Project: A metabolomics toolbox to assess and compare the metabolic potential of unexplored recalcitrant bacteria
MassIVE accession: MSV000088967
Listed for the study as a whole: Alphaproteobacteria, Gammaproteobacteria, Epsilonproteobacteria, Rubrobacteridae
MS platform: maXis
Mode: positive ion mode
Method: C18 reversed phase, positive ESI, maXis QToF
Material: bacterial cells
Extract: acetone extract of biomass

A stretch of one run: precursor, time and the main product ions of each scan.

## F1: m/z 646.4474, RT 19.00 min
MAIN PEAKS, > 15 %: 646.4456 | OTHER PEAKS, ≤ 15 %: 507.4417; 508.4455

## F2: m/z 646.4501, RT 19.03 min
MAIN PEAKS, > 15 %: 646.4446 | OTHER PEAKS, ≤ 15 %: 507.4408; 508.4423

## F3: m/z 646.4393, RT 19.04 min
MAIN PEAKS, > 15 %: 646.4444 | OTHER PEAKS, ≤ 15 %: 507.4402; 508.4456

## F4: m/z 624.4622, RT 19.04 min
MAIN PEAKS, > 15 %: 374.2340; 624.4625; 606.4520; 622.0289; 290.2455; 607.4554; 356.2234; 375.2370 | OTHER PEAKS, ≤ 15 %: 526.4941; 339.1970

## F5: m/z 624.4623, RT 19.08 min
MAIN PEAKS, > 15 %: 606.4527; 374.2343; 624.4630; 622.0283; 290.2455; 607.4555; 356.2231; 375.2372; 339.1981 | OTHER PEAKS, ≤ 15 %: 526.4955

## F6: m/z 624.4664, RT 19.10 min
MAIN PEAKS, > 15 %: 606.4517; 374.2339; 624.4617; 622.0280; 290.2456; 607.4554; 356.2238; 375.2375; 339.1956 | OTHER PEAKS, ≤ 15 %: 526.4949

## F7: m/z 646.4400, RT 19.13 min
MAIN PEAKS, > 15 %: 646.4452 | OTHER PEAKS, ≤ 15 %: 507.4416; 508.4442

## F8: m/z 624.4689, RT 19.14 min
MAIN PEAKS, > 15 %: 374.2346; 624.4628; 606.4520; 290.2463; 622.0288; 607.4554; 356.2232; 375.2369; 339.1965 | OTHER PEAKS, ≤ 15 %: 526.4959

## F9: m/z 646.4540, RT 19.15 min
MAIN PEAKS, > 15 %: 646.4448 | OTHER PEAKS, ≤ 15 %: 507.4407; 508.4441

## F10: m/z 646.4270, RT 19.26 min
MAIN PEAKS, > 15 %: 507.4404; 508.4454

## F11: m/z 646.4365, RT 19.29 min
MAIN PEAKS, > 15 %: 646.4449 | OTHER PEAKS, ≤ 15 %: 507.4409; 508.4460

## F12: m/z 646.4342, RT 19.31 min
MAIN PEAKS, > 15 %: 507.4417; 508.4466
